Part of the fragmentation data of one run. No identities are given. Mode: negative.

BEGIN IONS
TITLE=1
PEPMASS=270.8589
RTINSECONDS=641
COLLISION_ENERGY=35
53.935 42
54.017 43
59.013 100
97.987 47
147.994 44
END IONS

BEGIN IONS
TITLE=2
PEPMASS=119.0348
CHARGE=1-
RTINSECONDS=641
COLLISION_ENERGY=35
59.014 100
END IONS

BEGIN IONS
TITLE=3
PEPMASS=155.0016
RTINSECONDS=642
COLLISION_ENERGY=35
59.014 100
76.970 2
END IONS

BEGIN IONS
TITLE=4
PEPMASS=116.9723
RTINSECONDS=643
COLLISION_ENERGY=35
57.426 35
58.318 41
58.710 35
59.013 100
60.424 40
64.647 38
82.838 38
86.211 38
105.319 33
END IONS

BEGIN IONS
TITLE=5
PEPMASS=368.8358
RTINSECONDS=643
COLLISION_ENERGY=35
59.014 100
111.959 74
122.852 72
132.946 85
136.070 75
262.793 88
266.023 81
284.336 100
END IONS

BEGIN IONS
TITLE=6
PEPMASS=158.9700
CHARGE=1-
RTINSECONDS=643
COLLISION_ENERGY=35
59.014 100
60.017 2
60.993 2
61.018 6
92.919 2
149.985 2
149.998 2
150.004 2
END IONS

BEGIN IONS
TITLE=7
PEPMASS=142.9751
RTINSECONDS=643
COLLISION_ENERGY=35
51.018 2
59.014 100
65.011 2
74.018 3
80.916 3
END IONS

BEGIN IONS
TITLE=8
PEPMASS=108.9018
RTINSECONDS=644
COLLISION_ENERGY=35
51.107 87
55.233 90
55.646 90
56.941 92
62.059 90
64.619 94
66.940 93
67.403 79
73.430 85
75.685 88
76.336 93
76.864 89
82.577 100
83.121 94
84.270 95
87.277 94
93.643 96
95.228 77
END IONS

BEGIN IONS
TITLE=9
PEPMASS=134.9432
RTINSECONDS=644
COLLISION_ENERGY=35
59.013 100
71.111 46
76.720 52
104.387 50
119.475 55
126.318 47
END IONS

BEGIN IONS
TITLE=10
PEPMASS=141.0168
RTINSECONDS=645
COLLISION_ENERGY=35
59.014 100
78.918 1
END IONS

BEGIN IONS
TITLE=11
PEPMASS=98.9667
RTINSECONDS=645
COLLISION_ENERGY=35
51.038 23
59.013 54
60.993 100
75.876 25
END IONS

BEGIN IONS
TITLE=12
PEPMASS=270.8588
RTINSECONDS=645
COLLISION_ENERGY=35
59.013 100
75.905 62
151.875 77
158.012 57
189.918 71
END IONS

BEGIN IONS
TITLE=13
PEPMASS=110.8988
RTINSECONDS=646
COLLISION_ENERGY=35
54.956 74
55.814 90
70.522 91
71.344 100
74.557 97
82.553 88
92.866 88
102.512 87
END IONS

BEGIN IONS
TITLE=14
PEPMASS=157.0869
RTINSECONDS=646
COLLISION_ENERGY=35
59.014 100
END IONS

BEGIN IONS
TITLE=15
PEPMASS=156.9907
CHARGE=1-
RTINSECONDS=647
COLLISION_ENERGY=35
59.014 100
END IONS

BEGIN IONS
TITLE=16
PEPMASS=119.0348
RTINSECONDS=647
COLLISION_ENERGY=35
59.014 100
END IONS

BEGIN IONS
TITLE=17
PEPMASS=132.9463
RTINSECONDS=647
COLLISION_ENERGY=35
51.336 15
52.287 17
52.341 17
59.014 100
71.013 20
88.840 17
99.563 15
115.003 30
END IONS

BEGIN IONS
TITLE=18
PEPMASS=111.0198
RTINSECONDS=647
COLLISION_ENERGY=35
55.495 25
60.421 28
82.865 21
84.528 25
102.276 22
107.288 23
111.019 100
END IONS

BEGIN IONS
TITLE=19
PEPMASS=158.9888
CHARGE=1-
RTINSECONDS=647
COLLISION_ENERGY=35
59.014 100
60.017 2
60.993 2
61.018 5
76.915 2
90.882 2
END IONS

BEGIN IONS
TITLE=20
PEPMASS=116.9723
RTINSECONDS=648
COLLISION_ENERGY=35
55.192 34
55.908 34
59.013 100
66.136 37
72.686 26
80.215 29
84.194 33
93.387 34
99.925 46
END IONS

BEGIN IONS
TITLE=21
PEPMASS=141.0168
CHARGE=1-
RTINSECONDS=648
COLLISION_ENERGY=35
59.014 100
78.918 1
END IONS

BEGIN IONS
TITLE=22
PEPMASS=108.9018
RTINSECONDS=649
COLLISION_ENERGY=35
50.859 92
70.185 78
87.324 91
104.143 100
END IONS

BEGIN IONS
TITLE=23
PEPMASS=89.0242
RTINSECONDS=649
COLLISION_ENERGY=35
56.439 42
56.456 57
60.178 55
67.897 50
89.024 100
END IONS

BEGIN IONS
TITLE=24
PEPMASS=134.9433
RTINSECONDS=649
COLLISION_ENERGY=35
59.013 100
66.094 43
92.024 43
END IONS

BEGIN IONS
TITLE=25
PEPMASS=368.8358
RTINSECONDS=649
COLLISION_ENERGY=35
59.013 57
80.042 47
97.129 43
108.073 43
116.117 42
117.944 43
132.946 100
224.216 45
END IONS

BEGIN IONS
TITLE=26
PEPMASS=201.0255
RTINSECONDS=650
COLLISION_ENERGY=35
59.014 100
72.913 20
130.001 24
149.977 26
150.008 29
END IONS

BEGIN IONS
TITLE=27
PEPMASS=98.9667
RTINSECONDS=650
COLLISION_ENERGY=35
55.172 27
57.533 26
59.013 58
60.993 100
68.500 28
83.930 29
88.381 28
97.309 33
END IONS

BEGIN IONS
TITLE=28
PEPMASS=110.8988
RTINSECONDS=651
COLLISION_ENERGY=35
55.398 100
55.916 78
57.765 73
58.580 72
69.546 85
97.042 93
98.457 88
END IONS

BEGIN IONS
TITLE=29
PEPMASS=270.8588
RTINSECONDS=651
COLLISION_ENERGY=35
59.013 100
89.905 72
132.946 88
181.842 68
186.178 72
202.216 98
249.907 70
264.142 76
END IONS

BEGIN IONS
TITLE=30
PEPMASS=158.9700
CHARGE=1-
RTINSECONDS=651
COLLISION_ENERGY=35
59.014 100
60.017 2
61.018 5
99.954 2
140.996 2
142.052 2
END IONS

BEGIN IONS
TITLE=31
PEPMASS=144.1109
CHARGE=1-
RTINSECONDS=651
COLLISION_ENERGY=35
61.988 100
82.968 71
119.921 78
144.111 93
END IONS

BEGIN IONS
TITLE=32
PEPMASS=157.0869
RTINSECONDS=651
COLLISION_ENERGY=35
59.014 100
END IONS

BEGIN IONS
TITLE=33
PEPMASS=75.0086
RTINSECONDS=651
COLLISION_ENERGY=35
75.008 100
END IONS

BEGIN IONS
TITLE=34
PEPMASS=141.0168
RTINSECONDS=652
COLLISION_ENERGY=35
59.014 100
78.918 1
END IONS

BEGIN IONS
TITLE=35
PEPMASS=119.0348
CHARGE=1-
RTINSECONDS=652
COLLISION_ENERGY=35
59.014 100
END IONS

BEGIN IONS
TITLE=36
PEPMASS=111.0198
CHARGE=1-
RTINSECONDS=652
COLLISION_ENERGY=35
69.013 32
84.891 31
87.086 28
111.019 100
END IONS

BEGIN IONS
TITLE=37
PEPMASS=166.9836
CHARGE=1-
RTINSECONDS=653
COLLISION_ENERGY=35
59.040 41
71.096 33
72.889 34
93.118 34
106.023 34
120.941 72
138.952 60
148.973 96
157.014 36
157.096 38
166.983 100
END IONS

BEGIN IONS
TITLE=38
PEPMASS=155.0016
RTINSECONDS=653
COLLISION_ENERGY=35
59.014 100
76.970 2
END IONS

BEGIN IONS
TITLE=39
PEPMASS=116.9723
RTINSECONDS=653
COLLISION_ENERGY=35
56.924 52
59.013 100
73.029 67
99.925 74
END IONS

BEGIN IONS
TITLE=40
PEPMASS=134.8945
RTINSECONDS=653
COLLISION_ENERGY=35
55.069 29
59.013 59
92.025 28
107.036 52
134.894 100
END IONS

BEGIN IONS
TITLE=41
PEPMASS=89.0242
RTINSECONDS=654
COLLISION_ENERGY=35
56.839 34
60.013 38
66.162 35
68.781 40
89.024 100
END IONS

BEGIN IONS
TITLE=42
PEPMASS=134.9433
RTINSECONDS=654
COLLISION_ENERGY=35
59.013 100
62.089 52
73.096 51
121.980 52
END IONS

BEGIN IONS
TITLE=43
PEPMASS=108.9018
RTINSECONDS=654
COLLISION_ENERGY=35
64.344 63
67.030 100
69.878 73
72.475 72
99.462 70
END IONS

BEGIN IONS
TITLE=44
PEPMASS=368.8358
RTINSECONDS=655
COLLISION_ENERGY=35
73.068 60
96.922 86
105.112 67
132.946 100
173.786 63
242.730 61
280.147 68
END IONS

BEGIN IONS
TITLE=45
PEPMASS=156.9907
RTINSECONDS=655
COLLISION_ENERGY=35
59.014 100
END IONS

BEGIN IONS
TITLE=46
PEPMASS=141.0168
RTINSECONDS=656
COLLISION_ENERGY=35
59.014 100
78.918 2
END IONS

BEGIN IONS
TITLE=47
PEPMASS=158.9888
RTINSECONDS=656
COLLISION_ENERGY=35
59.014 100
60.017 3
61.018 4
75.013 1
93.877 2
155.088 2
END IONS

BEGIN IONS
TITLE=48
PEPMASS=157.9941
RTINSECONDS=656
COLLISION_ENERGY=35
59.014 100
59.229 2
60.017 28
65.398 2
72.664 2
76.024 2
78.238 2
111.485 2
115.265 2
END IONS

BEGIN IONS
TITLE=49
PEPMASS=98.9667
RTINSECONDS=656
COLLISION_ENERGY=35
57.906 26
59.013 37
60.993 100
68.090 33
END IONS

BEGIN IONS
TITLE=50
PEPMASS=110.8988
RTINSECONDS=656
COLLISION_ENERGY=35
52.872 91
53.282 92
60.650 92
81.309 100
END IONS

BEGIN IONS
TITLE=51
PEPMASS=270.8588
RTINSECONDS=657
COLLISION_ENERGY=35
59.014 100
65.013 84
66.940 72
66.942 70
67.076 72
98.940 84
151.900 84
253.321 84
END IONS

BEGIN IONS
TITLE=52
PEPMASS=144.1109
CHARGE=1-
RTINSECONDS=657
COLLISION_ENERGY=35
50.123 54
52.221 57
55.405 61
57.973 82
60.238 57
61.988 100
66.749 58
68.815 60
77.309 61
83.414 65
85.775 58
88.217 63
88.554 57
140.838 66
END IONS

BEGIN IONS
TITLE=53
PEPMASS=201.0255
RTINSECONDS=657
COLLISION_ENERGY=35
59.013 100
120.108 15
146.827 17
149.979 22
149.985 22
149.998 20
178.785 17
199.213 17
END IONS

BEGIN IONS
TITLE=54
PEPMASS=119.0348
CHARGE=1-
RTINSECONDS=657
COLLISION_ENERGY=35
59.014 100
END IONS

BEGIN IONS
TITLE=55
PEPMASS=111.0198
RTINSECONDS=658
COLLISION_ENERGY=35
52.101 23
52.343 25
70.442 24
74.326 21
78.267 24
87.012 29
111.019 100
END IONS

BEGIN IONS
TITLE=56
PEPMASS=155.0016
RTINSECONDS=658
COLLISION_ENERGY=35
59.014 100
76.970 2
END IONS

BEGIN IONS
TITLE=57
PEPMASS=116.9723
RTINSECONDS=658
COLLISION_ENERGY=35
54.789 32
57.407 35
59.013 100
68.563 33
88.642 32
99.925 51
100.795 36
103.057 39
115.307 33
END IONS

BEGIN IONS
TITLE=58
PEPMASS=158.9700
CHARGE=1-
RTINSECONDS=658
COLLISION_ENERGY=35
55.917 1
59.014 100
60.017 3
60.993 2
61.018 5
68.879 2
100.095 2
END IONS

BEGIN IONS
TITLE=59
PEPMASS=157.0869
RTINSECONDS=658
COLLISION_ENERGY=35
59.014 100
END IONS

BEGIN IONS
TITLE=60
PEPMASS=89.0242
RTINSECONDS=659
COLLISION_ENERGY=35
65.922 69
78.007 69
89.024 100
END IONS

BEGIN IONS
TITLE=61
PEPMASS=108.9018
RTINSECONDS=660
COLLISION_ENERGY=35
67.139 100
89.271 100
94.662 98
END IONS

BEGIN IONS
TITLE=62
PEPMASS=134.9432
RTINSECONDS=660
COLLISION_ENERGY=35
59.013 100
68.908 37
99.925 56
END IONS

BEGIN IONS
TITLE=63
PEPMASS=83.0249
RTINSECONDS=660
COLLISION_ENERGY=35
68.001 85
83.025 100
END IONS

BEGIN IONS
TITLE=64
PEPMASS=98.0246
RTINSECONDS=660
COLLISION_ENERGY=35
53.031 69
53.360 56
62.025 64
63.208 100
68.694 68
76.213 62
88.303 74
90.588 68
END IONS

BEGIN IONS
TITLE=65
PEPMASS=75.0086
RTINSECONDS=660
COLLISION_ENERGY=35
54.053 41
68.672 47
75.008 100
END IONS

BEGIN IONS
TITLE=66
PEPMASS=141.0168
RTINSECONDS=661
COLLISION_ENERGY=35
59.014 100
73.055 1
78.918 2
END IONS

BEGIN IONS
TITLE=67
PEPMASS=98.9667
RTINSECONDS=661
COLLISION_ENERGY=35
52.340 30
59.013 61
60.993 100
62.595 26
63.118 31
77.131 32
95.663 30
END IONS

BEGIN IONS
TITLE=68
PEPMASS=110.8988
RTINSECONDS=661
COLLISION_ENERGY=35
51.060 81
68.104 90
68.143 84
81.445 100
82.295 87
88.409 87
90.878 97
97.531 90
END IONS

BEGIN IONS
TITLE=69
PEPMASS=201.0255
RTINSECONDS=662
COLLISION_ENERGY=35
59.014 100
60.917 13
72.097 16
122.894 18
END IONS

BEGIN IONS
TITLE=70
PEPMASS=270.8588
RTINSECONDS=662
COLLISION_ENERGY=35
50.698 48
51.913 40
52.432 49
57.404 47
58.845 45
61.859 41
71.341 40
84.712 44
88.527 47
91.627 44
97.379 44
99.536 43
147.605 45
151.611 44
163.726 42
173.543 100
198.584 42
END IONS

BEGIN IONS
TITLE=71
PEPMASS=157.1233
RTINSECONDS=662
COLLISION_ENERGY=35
59.014 100
END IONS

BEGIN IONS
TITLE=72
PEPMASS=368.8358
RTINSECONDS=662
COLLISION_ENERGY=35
59.013 62
99.889 52
126.124 45
126.846 46
132.946 100
152.117 48
176.840 45
271.003 45
307.300 47
END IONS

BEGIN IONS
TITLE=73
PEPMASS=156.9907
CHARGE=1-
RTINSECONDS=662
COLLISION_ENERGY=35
59.014 100
END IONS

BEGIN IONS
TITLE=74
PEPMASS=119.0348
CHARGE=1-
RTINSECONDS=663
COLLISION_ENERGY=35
59.014 100
END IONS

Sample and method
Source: Vibrio cholerae
Acquired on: Thermo Fusion Orbitrap
Strain: N16961 background
Method: hilic neg
Material: bacterial cells
Sample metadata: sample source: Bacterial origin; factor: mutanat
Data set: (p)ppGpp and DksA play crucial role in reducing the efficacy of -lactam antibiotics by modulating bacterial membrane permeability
